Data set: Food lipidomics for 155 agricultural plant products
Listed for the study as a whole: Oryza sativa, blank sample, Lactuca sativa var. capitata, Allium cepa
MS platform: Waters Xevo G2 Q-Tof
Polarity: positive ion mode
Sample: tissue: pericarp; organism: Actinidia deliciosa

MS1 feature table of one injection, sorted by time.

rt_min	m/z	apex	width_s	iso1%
3.74	111.090	3.9e2	20	-
3.76	432.381	3.8e2	9	-
3.79	190.955	4.7e2	10	-
3.82	765.552	1.0e3	8	-
3.82	597.486	7.7e2	9	-
3.82	188.957	7.2e2	25	-
3.82	864.603	5.9e2	14	-
3.84	787.586	4.4e2	17	-
3.84	167.037	3.0e2	20	-
3.87	726.504	4.9e2	8	-
3.87	199.172	3.5e2	15	-
3.89	713.498	8.4e2	12	-
3.89	147.924	8.0e2	16	-
3.89	190.958	7.5e2	42	-
3.89	338.346	2.9e2	8	-
3.93	599.507	6.7e2	7	-
3.99	597.488	6.9e2	13	-
3.99	695.469	5.8e2	14	-
3.99	745.536	3.8e2	13	-
3.99	695.437	3.3e2	14	-
4.02	713.486	6.9e2	23	-
4.05	710.463	8.2e2	17	-
4.05	841.639	6.3e2	11	-
4.08	804.545	8.0e2	16	-
4.08	593.502	3.4e2	15	-
4.08	1477.035	3.2e2	8	-
4.11	966.630	9.6e2	8	-
4.11	427.371	6.9e2	11	-
4.11	128.107	3.5e2	33	-
4.12	734.595	3.1e2	6	-
4.12	800.524	3.0e2	13	-
4.14	792.577	4.2e2	17	-
4.14	433.371	4.0e2	4	-
4.14	789.553	2.9e2	8	-
4.15	392.293	4.2e2	9	-
4.21	573.481	7.3e2	6	-
4.25	1500.099	5.3e2	14	-
4.25	616.476	3.9e2	8	-
4.25	111.094	3.4e2	25	-
4.25	1458.035	3.3e2	9	-
4.28	991.633	5.3e2	6	-
4.28	672.460	4.1e2	16	-
4.31	747.576	9.2e2	10	-
4.31	633.520	5.1e2	10	-
4.33	1262.737	1.0e3	11	-
4.33	1263.757	7.1e2	7	-
4.33	475.374	6.6e2	8	-
4.33	710.489	6.2e2	10	-
4.33	806.557	6.0e2	11	-
4.36	1527.107	8.3e2	7	-
4.36	764.510	6.7e2	12	-
4.36	601.510	5.4e2	11	56
4.36	533.465	4.1e2	11	-
4.38	1569.169	7.3e2	7	-
4.38	551.433	5.1e2	8	-
4.38	732.564	3.2e2	7	-
4.41	779.534	6.6e2	7	-
4.41	171.152	4.9e2	29	-
4.41	786.487	3.6e2	4	-
4.44	606.511	7.5e2	4	36
4.44	813.610	5.7e2	6	-
4.44	968.650	5.1e2	9	-
4.44	427.378	4.9e2	9	-
4.45	815.561	8.7e2	4	-
4.45	774.604	6.4e2	10	-
4.45	710.471	4.4e2	11	-
4.45	719.559	4.0e2	8	-
4.45	693.452	3.3e2	14	-
4.45	601.523	3.0e2	8	-
4.46	885.559	7.8e2	7	-
4.46	803.561	4.6e2	3	-
4.46	598.484	3.6e2	9	-
4.48	715.508	6.9e2	10	-
4.48	906.524	5.8e2	7	-
4.48	569.435	4.6e2	8	-
4.48	570.439	3.7e2	6	-
4.50	522.454	8.0e2	6	-
4.50	814.569	6.3e2	7	-
4.50	806.578	6.1e2	7	-
4.50	689.471	5.2e2	7	-
4.52	828.595	6.2e2	6	-
4.52	467.424	6.2e2	6	-
4.54	695.460	5.7e2	7	-
4.54	817.564	2.8e2	9	-
4.56	616.497	1.0e3	5	34
4.56	673.554	9.9e2	6	-
4.56	170.128	5.7e2	30	-
4.56	111.089	3.5e2	7	-
4.58	660.553	9.7e2	6	-
4.60	767.536	5.2e2	3	-
4.60	445.374	4.1e2	6	-
4.60	717.541	3.8e2	11	-
4.60	640.587	3.2e2	7	-
4.60	693.460	2.9e2	9	-
4.61	671.454	5.2e2	4	-
4.61	908.542	4.6e2	5	-
4.61	988.678	4.5e2	6	-
4.61	167.034	4.3e2	5	-
4.62	803.625	6.8e2	6	-
4.62	766.548	5.8e2	7	-
4.62	427.371	3.6e2	5	-
4.64	488.469	8.6e2	4	-
4.64	467.482	6.8e2	5	-
4.64	766.533	6.3e2	5	-
4.64	771.584	5.6e2	12	-
4.64	183.144	3.8e2	5	-
4.64	796.651	3.6e2	5	-
4.65	845.650	5.9e2	6	-
4.66	111.094	7.8e2	3	-
4.66	128.108	4.8e2	15	-
4.66	845.663	4.3e2	7	-
4.66	155.115	3.0e2	6	-
4.68	169.134	6.1e2	28	-
4.68	825.600	5.4e2	4	-
4.68	779.550	5.1e2	12	-
4.68	811.620	4.9e2	6	-
4.69	775.609	5.5e2	6	-
4.69	597.613	4.3e2	4	-
4.71	712.493	9.9e2	7	-
4.71	691.518	4.5e2	7	60
4.71	643.495	3.9e2	5	-
4.72	773.575	5.3e2	6	-
4.73	407.387	3.2e2	3	-
4.74	756.526	7.3e2	3	-
4.74	806.581	5.1e2	7	-
4.74	658.562	5.1e2	4	-
4.74	190.950	4.4e2	2	-
4.74	114.091	3.2e2	8	-
4.74	183.153	2.9e2	9	-
4.75	774.597	8.6e2	12	-
4.75	149.023	8.2e2	23	-
4.75	128.104	6.4e2	4	-
4.75	717.516	4.0e2	7	-
4.76	714.503	7.2e2	8	-
4.76	814.643	6.6e2	3	-
4.76	491.427	5.9e2	5	-
4.76	924.699	5.3e2	5	-
4.76	169.131	4.1e2	8	-
4.76	508.473	3.2e2	3	-
4.77	996.712	6.7e2	5	-
4.79	637.557	8.2e2	7	-
4.79	818.616	7.7e2	7	-
4.79	679.562	5.9e2	5	-
4.79	630.458	3.7e2	6	-
4.79	427.389	3.3e2	5	-
4.81	688.497	1.0e3	14	-
4.81	759.559	9.4e2	7	-
4.81	775.597	5.1e2	7	-
4.81	813.574	4.0e2	7	-
4.81	336.264	3.4e2	5	-
4.83	929.532	8.9e2	7	-
4.83	715.494	4.7e2	9	-
4.85	930.552	7.9e2	6	43
4.85	929.550	6.5e2	7	-
4.85	757.562	5.7e2	3	-
4.85	708.560	3.5e2	5	-
4.85	704.599	3.5e2	4	-
4.85	875.723	2.9e2	7	-
4.86	618.511	1.0e3	5	-
4.86	639.491	9.7e2	6	-
4.86	759.575	8.5e2	4	-
4.86	574.492	4.4e2	10	-
4.86	600.518	3.1e2	4	-
4.86	708.585	2.8e2	4	-
4.88	716.529	8.1e2	8	-
4.88	139.120	4.7e2	2	-
4.88	990.708	4.1e2	2	-
4.88	705.581	3.2e2	3	-
4.88	764.606	3.0e2	3	-
4.89	690.506	1.0e3	4	-
4.89	695.455	4.4e2	10	-
4.89	781.586	4.4e2	10	-
4.89	509.454	3.2e2	2	-
4.89	757.550	1.0e3	1	-
4.89	814.627	8.7e2	5	-
4.89	650.558	4.5e2	1	-
4.90	716.517	9.1e2	11	-
4.90	188.958	8.0e2	32	-
4.90	1194.821	7.4e2	4	81
4.90	710.478	3.4e2	2	-
4.90	611.182	7.2e2	2	-
4.90	169.134	7.2e2	9	-
4.90	599.501	7.1e2	7	-
4.90	798.596	4.8e2	1	-
4.90	167.037	3.4e2	6	-
4.90	830.709	3.2e2	2	-
4.90	840.651	2.9e2	2	-
4.90	675.567	6.4e2	8	-
4.90	783.570	6.2e2	5	-
4.90	870.710	2.9e2	2	-
4.91	688.487	9.8e2	4	-
4.91	714.514	9.0e2	9	-
4.91	746.561	5.3e2	7	-
4.91	671.451	3.4e2	2	-
4.91	689.475	5.6e2	1	-
4.91	695.460	5.2e2	3	-
4.91	451.343	5.0e2	1	-
4.91	647.619	4.5e2	4	-
4.91	929.536	3.5e2	2	-
4.92	149.931	1.0e3	50	-
4.92	612.181	6.9e2	4	33
4.92	902.554	6.7e2	5	-
4.92	782.516	5.9e2	3	-
4.92	171.149	5.1e2	4	-
4.92	779.541	3.2e2	5	-
4.92	814.638	6.2e2	1	53
4.92	591.568	4.0e2	2	-
4.92	427.369	3.8e2	6	-
4.92	718.514	3.2e2	2	-
4.93	757.569	8.1e2	1	-
4.93	183.146	4.5e2	2	-
4.93	584.541	4.5e2	2	-
4.93	831.677	3.8e2	3	-
4.93	781.556	3.2e2	3	-
4.93	844.681	7.3e2	5	45
4.93	762.596	5.6e2	12	-
4.93	452.364	3.8e2	3	-
4.94	128.107	5.6e2	3	-
4.94	599.509	4.5e2	4	-
4.94	691.494	4.4e2	11	-
4.94	584.505	4.1e2	3	-
4.94	887.564	3.5e2	2	-
4.94	451.358	3.0e2	2	-
4.95	903.558	6.0e2	4	-
4.95	641.599	5.8e2	2	-
4.95	551.550	4.6e2	3	-
4.95	151.123	4.1e2	4	-
4.95	820.623	8.0e2	1	52
4.96	584.528	7.6e2	1	-
4.96	641.573	6.0e2	4	-
4.96	830.705	5.8e2	2	-
4.96	781.569	4.4e2	2	-
4.96	712.466	3.2e2	4	-
4.96	783.580	6.0e2	2	-
4.96	808.577	3.7e2	2	-
4.96	671.475	3.6e2	3	-
4.96	695.473	3.2e2	3	-
4.96	149.023	7.7e2	2	-
4.96	188.959	7.4e2	4	-
4.96	810.616	3.4e2	4	-
4.96	811.603	3.4e2	10	-
4.97	690.507	6.4e2	3	-
4.97	781.639	5.1e2	4	-
4.97	1015.729	4.7e2	4	34
4.97	760.558	4.3e2	3	-
4.97	167.032	3.7e2	3	-
4.98	778.541	5.5e2	10	-
4.98	660.561	4.4e2	5	-
4.98	597.488	3.2e2	3	-
4.98	774.615	2.9e2	7	-
4.99	190.958	9.2e2	33	-
4.99	111.092	4.3e2	9	-
4.99	537.472	3.8e2	6	-
5.00	998.726	9.5e2	4	53
5.00	947.819	7.9e2	3	-
5.00	717.517	4.1e2	6	-
5.00	501.369	4.0e2	6	-
5.01	715.513	3.8e2	5	-
5.02	622.540	9.0e2	6	36
5.02	813.627	6.6e2	5	-
5.02	760.579	6.6e2	2	-
5.02	466.415	4.7e2	4	-
5.03	999.736	4.4e2	5	-
5.03	596.522	3.5e2	4	-
5.03	768.540	3.0e2	7	-
5.04	1126.884	7.7e2	3	-
5.04	718.549	4.7e2	7	-
5.06	694.498	8.0e2	6	-
5.06	810.599	5.0e2	6	-
5.06	811.580	3.9e2	3	-
5.07	313.274	1.0e3	5	26
5.07	695.494	9.2e2	5	-
5.07	810.587	7.0e2	6	-
5.07	691.515	5.1e2	8	-
5.07	1342.927	5.0e2	4	-
5.07	710.491	3.3e2	5	-
5.07	868.638	3.0e2	6	-
5.09	575.506	1.0e3	6	-
5.09	903.563	9.9e2	6	64
5.09	736.505	6.5e2	3	-
5.09	653.593	5.4e2	6	-
5.09	751.507	5.2e2	5	-
5.09	726.617	4.2e2	3	-
5.09	681.586	4.1e2	5	-
5.10	638.564	9.6e2	8	-
5.10	894.707	6.3e2	3	-
5.10	712.482	5.2e2	7	-
5.11	638.581	7.3e2	5	-
5.11	800.606	4.6e2	9	-
5.11	616.501	4.4e2	6	-
5.12	391.283	9.6e2	15	-
5.12	773.539	6.6e2	5	-
5.12	615.475	6.6e2	3	-
5.12	757.555	5.4e2	12	-
5.12	824.647	5.4e2	5	-
5.12	427.383	3.9e2	7	-
5.12	760.600	3.2e2	5	-
5.12	758.554	7.4e2	3	-
5.12	151.128	3.0e2	5	-
5.12	762.595	2.8e2	5	-
5.13	664.612	4.1e2	3	-
5.14	678.598	5.1e2	3	-
5.14	698.660	4.5e2	4	-
5.14	155.118	3.0e2	4	-
5.16	716.514	9.4e2	13	-
5.16	188.958	5.7e2	8	-
5.16	610.624	4.6e2	3	-
5.17	624.582	7.9e2	7	-
5.17	815.648	6.0e2	12	45
5.17	886.402	4.1e2	9	-
5.17	813.647	4.1e2	8	-
5.17	778.534	3.9e2	5	-
5.17	114.091	3.9e2	12	-
5.19	780.545	9.3e2	16	-
5.19	676.585	7.1e2	8	-
5.19	815.631	6.7e2	13	-
5.19	787.585	5.4e2	8	-
5.19	573.483	3.6e2	4	-
5.19	715.508	3.1e2	9	-
5.20	690.508	8.6e2	14	48
5.20	795.655	6.4e2	3	-
5.20	938.706	5.4e2	3	-
5.20	713.490	2.9e2	14	-
5.22	812.654	9.3e2	7	-
5.22	787.612	5.7e2	8	-
5.22	758.557	5.6e2	3	-
5.22	889.528	5.5e2	6	-
5.22	171.147	4.6e2	9	-
5.22	873.553	3.6e2	4	-
5.23	866.512	7.0e2	4	-
5.23	169.134	6.8e2	9	-
5.23	892.548	5.3e2	5	-
5.23	811.602	3.8e2	7	-
5.23	139.124	3.6e2	7	-
5.24	641.505	7.3e2	3	-
5.24	149.026	4.4e2	8	-
5.24	718.533	3.6e2	9	56
5.24	692.519	3.3e2	11	-
5.24	895.544	7.6e2	3	60
5.24	865.530	6.8e2	6	-
5.24	714.512	4.7e2	11	-
5.24	710.476	4.4e2	4	-
5.24	1017.773	4.4e2	5	-
5.24	427.378	4.4e2	13	-
5.24	923.508	3.2e2	9	-
5.26	1000.730	7.5e2	8	-
5.26	650.568	6.8e2	10	-
5.26	679.619	4.6e2	4	-
5.26	665.588	4.5e2	5	-
5.26	602.529	3.4e2	8	-
5.26	801.625	3.2e2	6	62
5.28	677.587	9.5e2	7	-
5.28	870.696	8.4e2	6	-
5.28	641.515	7.2e2	5	-
5.28	798.595	7.0e2	6	-
5.28	188.963	5.6e2	6	-
5.28	680.607	5.1e2	3	-
5.28	850.670	2.9e2	6	-
5.30	716.515	9.2e2	6	-
5.30	601.515	7.2e2	15	45
5.30	397.379	6.0e2	5	-
5.30	664.575	4.4e2	12	-
5.30	714.489	4.3e2	6	-
5.30	663.566	2.8e2	4	-
5.32	624.558	7.2e2	4	-
5.32	815.652	5.2e2	4	-
5.33	553.447	4.0e2	6	-
5.35	525.482	6.1e2	4	-
5.35	781.563	4.2e2	7	-
5.35	553.438	9.3e2	5	-
5.35	780.549	6.5e2	3	-
5.35	586.539	4.4e2	6	-
5.35	713.465	3.1e2	4	-
5.36	684.213	6.8e2	2	-
5.36	944.618	6.8e2	3	-
5.36	778.530	6.1e2	1	-
5.36	532.451	3.6e2	1	-
5.36	657.622	8.4e2	4	-
5.36	758.581	4.7e2	4	-
5.37	685.203	7.9e2	3	-
5.37	684.191	7.8e2	3	-
5.37	111.093	5.5e2	5	-
5.37	535.430	5.3e2	3	52
5.37	857.631	3.1e2	2	-
5.37	779.541	3.0e2	10	-
5.38	710.492	5.5e2	2	-
5.38	814.617	4.6e2	2	-
5.38	313.272	4.4e2	3	-
5.38	537.488	4.3e2	2	-
5.38	139.122	3.5e2	2	-
5.38	686.196	8.4e2	2	-
5.38	685.186	6.7e2	2	-
5.38	617.514	4.8e2	2	-
5.38	671.529	4.5e2	2	-
5.38	952.720	4.4e2	4	75
5.38	760.576	3.6e2	3	-
5.38	118.088	3.2e2	3	-
5.38	756.554	9.9e2	10	-
5.38	781.545	3.5e2	2	-
5.39	678.602	5.9e2	2	-
